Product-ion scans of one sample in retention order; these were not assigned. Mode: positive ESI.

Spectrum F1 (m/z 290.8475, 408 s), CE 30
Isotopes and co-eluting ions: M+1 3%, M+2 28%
122.9246|999; 206.8860|76

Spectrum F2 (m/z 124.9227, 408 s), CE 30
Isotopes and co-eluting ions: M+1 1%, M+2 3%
51.9347|825; 63.8835|798; 81.0449|999; 82.0648|891

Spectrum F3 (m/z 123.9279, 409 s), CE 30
57.0207|943; 91.0824|944; 108.8918|994; 113.0788|999

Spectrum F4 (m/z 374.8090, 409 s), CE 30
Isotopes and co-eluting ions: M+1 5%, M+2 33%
122.9246|999; 206.8861|384

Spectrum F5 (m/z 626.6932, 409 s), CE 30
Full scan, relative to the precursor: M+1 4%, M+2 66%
122.9245|918; 206.8860|999; 290.8473|708; 374.8076|23

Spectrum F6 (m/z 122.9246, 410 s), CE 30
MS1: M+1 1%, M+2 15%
53.5444|999; 67.3444|967; 77.4049|901; 85.0756|835; 92.1667|911; 103.0128|952; 110.0025|858

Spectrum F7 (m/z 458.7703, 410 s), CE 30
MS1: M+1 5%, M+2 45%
122.9246|999; 206.8861|545; 290.8475|60

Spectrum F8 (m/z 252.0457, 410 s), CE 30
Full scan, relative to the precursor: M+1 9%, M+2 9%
55.1427|498; 79.8451|616; 88.3438|581; 119.3713|525; 155.1250|556; 219.5435|999

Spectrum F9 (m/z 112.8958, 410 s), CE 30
70.0653|93; 96.0807|214; 102.0727|41; 112.8958|999

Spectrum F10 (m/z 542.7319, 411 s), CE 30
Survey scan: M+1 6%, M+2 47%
122.9246|999; 206.8860|822; 290.8474|292

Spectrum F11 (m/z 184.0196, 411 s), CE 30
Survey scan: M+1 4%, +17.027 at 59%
81.9724|760; 184.0195|999

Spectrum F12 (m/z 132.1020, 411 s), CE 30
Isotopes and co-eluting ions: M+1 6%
86.0965|999; 132.1018|45

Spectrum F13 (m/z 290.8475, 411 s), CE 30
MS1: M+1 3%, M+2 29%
122.9246|999; 206.8860|79

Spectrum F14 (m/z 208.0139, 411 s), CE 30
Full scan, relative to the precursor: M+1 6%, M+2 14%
86.0601|63; 103.0206|15; 122.9246|555; 123.9282|503; 149.0264|23; 162.0581|18; 208.0139|999

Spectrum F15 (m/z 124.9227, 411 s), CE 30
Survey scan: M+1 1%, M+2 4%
50.1560|769; 50.4378|700; 74.9630|999

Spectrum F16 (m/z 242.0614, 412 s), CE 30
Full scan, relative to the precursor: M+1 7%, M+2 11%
58.5396|82; 66.1403|87; 80.3185|80; 84.4009|95; 104.4051|88; 150.1136|97; 160.7186|111; 226.4739|108; 242.0593|999

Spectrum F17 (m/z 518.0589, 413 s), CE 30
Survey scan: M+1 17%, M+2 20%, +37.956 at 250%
242.0612|69; 276.0493|207; 438.1020|999

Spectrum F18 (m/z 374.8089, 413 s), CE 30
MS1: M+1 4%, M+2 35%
122.9246|999; 206.8861|404

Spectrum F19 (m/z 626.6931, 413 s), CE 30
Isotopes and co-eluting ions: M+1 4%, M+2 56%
122.9246|932; 206.8861|999; 290.8474|787; 374.8079|29

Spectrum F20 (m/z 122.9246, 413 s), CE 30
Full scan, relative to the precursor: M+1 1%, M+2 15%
53.9093|802; 55.3798|999; 67.0087|859; 77.0110|899

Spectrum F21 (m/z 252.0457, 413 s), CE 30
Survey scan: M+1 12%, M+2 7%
59.7538|238; 72.0810|273; 114.6867|204; 213.2901|984; 213.3163|999

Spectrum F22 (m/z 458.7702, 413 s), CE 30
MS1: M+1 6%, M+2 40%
122.9245|999; 206.8860|583; 290.8471|59

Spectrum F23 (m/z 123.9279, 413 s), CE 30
54.6515|814; 57.2448|739; 74.5314|929; 89.1288|999; 101.4717|728

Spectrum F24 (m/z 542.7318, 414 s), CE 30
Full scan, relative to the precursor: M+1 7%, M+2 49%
122.9246|999; 206.8861|760; 290.8474|271

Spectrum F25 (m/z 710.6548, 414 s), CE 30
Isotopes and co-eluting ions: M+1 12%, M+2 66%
122.9246|880; 206.8861|952; 290.8474|999; 374.8093|64; 458.7703|34

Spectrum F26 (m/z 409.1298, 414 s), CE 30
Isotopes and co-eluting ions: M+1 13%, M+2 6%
54.9908|5; 158.8987|6; 345.1328|24; 409.1298|999

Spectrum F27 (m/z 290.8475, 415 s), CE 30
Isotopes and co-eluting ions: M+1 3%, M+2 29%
122.9246|999; 206.8860|89

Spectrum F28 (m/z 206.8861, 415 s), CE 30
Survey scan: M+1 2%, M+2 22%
122.9246|999

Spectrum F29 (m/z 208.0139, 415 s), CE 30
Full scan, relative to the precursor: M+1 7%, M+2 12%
86.0599|101; 103.0214|20; 122.9246|992; 123.9281|999; 149.0271|48; 208.0139|364

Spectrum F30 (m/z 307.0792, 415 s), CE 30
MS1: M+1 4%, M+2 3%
84.0809|93; 170.0401|8; 215.1394|95; 243.0785|11; 243.1703|99; 307.0793|999

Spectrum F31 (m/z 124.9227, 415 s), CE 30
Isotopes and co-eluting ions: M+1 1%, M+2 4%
51.7120|999; 62.8222|905

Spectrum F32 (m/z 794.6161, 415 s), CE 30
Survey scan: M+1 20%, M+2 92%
122.9246|836; 206.8860|999; 290.8474|935; 374.8095|78; 458.7702|132; 542.7342|20

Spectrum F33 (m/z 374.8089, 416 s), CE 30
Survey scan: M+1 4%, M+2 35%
122.9246|999; 206.8861|398; 215.3569|22

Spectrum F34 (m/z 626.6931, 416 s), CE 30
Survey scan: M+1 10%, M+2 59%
122.9246|999; 206.8860|968; 290.8474|794; 374.8091|32

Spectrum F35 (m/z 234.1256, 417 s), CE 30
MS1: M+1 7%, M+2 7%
134.0387|124; 166.0589|131; 170.0999|264; 215.9169|129; 234.1253|999

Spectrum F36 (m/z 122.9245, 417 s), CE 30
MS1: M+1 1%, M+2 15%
68.4275|938; 81.9387|966; 104.7750|920; 109.3068|999

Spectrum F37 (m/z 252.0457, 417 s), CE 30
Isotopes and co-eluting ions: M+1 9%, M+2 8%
72.0807|999; 93.1316|580; 94.9671|531; 173.9624|625; 235.1801|821

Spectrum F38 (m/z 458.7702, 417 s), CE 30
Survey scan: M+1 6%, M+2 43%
122.9246|999; 206.8860|635; 290.8475|69

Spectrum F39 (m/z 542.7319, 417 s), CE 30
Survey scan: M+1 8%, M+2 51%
122.9246|999; 206.8860|736; 290.8474|250

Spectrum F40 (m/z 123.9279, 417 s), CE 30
87.9298|999

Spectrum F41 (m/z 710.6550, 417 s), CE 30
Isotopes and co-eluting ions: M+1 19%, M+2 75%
122.9246|999; 206.8861|961; 290.8474|923; 374.8085|60; 458.7698|34

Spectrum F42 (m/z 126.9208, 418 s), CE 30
85.9327|999

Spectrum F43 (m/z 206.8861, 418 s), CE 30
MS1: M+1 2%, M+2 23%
122.9246|999

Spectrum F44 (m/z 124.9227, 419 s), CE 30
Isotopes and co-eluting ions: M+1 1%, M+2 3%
107.4090|999

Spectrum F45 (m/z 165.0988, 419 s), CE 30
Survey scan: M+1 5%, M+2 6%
96.9687|11; 134.0882|5; 135.0943|10; 136.1008|19; 137.1069|27; 138.1131|49; 139.1193|17; 165.0988|999

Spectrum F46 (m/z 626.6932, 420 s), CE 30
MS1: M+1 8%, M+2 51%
122.9245|999; 206.8860|914; 290.8473|570; 374.8082|24

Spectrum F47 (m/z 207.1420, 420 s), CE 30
60.0811|23; 85.0285|119; 122.9246|999; 148.0685|26; 207.1421|83

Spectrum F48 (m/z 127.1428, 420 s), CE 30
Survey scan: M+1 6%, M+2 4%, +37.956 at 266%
66.1156|73; 68.1296|179; 127.1428|999

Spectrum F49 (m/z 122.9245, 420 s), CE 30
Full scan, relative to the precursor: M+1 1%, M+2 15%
62.2209|924; 91.0229|999

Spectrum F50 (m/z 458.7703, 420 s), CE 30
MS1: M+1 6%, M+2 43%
122.9245|999; 206.8860|516; 290.8472|52

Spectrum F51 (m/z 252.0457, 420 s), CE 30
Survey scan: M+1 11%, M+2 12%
51.0516|546; 51.0644|499; 217.8069|999; 246.0001|619

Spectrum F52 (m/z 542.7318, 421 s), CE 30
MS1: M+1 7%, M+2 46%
122.9245|999; 206.8860|791; 290.8473|291

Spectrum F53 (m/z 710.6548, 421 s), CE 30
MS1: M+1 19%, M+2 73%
122.9245|990; 206.8860|999; 290.8473|737; 374.8084|43; 458.7695|29

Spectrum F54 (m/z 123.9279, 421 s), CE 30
51.1979|865; 53.6306|953; 62.4175|999; 72.4123|996; 100.9925|902

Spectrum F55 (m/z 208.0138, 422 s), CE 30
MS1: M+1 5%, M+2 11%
85.0284|167; 86.0318|133; 122.9246|999; 123.9281|932; 149.0715|40; 208.0137|623

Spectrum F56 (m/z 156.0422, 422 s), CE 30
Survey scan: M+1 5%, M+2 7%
74.0964|101; 96.9687|18; 112.0524|48; 130.0629|116; 156.0421|999

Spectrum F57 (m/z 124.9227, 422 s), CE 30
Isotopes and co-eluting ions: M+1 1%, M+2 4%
51.2838|800; 53.0809|921; 55.8332|784; 66.4912|763; 90.4206|776; 107.1961|999

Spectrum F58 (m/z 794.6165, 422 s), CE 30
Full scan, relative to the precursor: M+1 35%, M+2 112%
122.9246|896; 206.8860|999; 290.8473|976; 374.8079|96; 458.7700|142

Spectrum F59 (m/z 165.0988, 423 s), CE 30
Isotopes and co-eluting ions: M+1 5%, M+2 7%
96.9686|12; 135.0942|7; 136.1007|20; 137.1068|26; 138.1132|53; 139.1194|22; 165.0987|999

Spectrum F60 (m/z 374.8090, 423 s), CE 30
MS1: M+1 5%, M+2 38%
122.9246|999; 127.0393|65; 206.8861|358

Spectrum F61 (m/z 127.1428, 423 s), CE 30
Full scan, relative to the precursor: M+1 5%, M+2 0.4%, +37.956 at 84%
66.1155|70; 68.1296|187; 127.1428|999

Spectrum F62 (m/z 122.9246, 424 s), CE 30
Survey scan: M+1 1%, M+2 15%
82.1280|999

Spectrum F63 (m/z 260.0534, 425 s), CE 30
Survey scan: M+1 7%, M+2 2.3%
114.1031|40; 130.0869|37; 260.0530|999

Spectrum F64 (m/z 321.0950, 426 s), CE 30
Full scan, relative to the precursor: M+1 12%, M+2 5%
79.0747|5; 321.0949|999

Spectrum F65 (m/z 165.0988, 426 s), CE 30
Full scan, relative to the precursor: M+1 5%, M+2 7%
96.9686|13; 135.0945|6; 136.1006|18; 137.1068|31; 138.1135|52; 139.1190|22; 165.0989|999

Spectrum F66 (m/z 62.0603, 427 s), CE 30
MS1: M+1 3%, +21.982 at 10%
62.0603|999

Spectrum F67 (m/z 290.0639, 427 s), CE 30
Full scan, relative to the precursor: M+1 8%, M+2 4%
68.0613|33; 128.0701|34; 207.0490|28; 285.1408|31; 290.0638|999

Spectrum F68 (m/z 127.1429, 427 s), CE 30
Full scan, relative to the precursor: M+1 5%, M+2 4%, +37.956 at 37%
66.1156|77; 68.1296|201; 127.1428|999

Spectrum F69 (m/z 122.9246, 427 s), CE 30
80.0496|999; 97.9380|439; 118.9715|500

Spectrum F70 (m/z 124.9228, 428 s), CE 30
70.9189|85; 82.0652|999; 99.9245|97; 107.0604|368

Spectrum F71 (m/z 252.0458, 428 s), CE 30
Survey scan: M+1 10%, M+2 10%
66.9893|182; 85.9936|200; 90.0550|999; 149.0256|261

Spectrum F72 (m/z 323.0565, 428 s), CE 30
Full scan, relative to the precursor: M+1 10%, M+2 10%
76.0857|10; 84.0813|10; 94.9294|9; 161.0717|83; 255.8271|9; 259.0589|17; 323.0565|999

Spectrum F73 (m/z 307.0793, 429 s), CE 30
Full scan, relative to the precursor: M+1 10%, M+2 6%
223.2736|16; 243.1154|91; 307.0790|999

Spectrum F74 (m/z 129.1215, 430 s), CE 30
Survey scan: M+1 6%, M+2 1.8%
61.0111|26; 68.0497|31; 100.0948|41; 112.0949|999; 129.1214|330

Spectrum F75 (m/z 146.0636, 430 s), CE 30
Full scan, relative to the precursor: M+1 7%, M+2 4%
55.0546|363; 61.0110|243; 65.0058|50; 72.0809|999; 75.0264|62; 81.0338|68; 82.0653|240; 87.0264|229; 98.0600|201; 101.0422|259; 112.1123|239; 129.0369|48; 129.1389|73; 146.0612|908

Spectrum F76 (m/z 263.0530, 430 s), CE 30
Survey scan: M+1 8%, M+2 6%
56.4891|18; 64.4009|17; 78.2592|19; 81.7620|18; 199.1217|23; 263.0529|999

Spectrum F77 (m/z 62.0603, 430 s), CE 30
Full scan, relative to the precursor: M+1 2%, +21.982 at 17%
62.0603|999

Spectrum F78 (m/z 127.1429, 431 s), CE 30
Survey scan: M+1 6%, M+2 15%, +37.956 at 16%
66.1155|74; 68.1296|179; 127.1428|999

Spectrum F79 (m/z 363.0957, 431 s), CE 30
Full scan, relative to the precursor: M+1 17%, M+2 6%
363.0953|999

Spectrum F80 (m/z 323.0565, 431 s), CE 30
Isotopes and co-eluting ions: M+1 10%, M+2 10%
119.0526|18; 147.0477|70; 161.0711|37; 259.0582|30; 323.0563|999

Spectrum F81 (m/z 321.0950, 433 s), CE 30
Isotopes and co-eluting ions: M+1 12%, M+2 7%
217.6028|10; 321.0949|999

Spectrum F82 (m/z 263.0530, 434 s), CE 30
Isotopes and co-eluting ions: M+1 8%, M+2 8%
50.0334|44; 94.9293|49; 159.0442|71; 166.9100|44; 263.0534|999

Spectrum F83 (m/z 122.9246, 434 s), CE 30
80.0495|999; 88.0023|157; 96.0441|201

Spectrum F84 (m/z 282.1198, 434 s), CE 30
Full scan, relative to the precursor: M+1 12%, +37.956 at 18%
150.0775|999; 282.1197|109

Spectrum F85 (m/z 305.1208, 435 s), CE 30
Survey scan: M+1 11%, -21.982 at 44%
305.1209|999

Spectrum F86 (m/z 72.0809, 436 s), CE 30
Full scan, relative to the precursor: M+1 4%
55.0546|13; 72.0808|999

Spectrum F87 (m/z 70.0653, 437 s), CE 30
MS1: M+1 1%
68.0496|17; 70.0652|999

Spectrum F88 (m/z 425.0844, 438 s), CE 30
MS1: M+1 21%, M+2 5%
215.1469|18; 425.0846|999

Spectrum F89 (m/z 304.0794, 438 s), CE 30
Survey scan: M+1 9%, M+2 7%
76.0163|9; 76.0216|8; 304.0794|999

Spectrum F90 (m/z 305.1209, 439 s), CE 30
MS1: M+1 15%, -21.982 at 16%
218.8672|7; 305.1203|999

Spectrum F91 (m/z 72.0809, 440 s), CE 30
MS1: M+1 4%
55.0546|24; 72.0809|999

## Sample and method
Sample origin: Arabidopsis thaliana
MS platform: Thermo Q Exactive HF hybrid Orbitrap
Method: HILIC amide, positive mode
Material: plant tissue
Data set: Arabidopsis Nit1 knockout metabolomics
Accession: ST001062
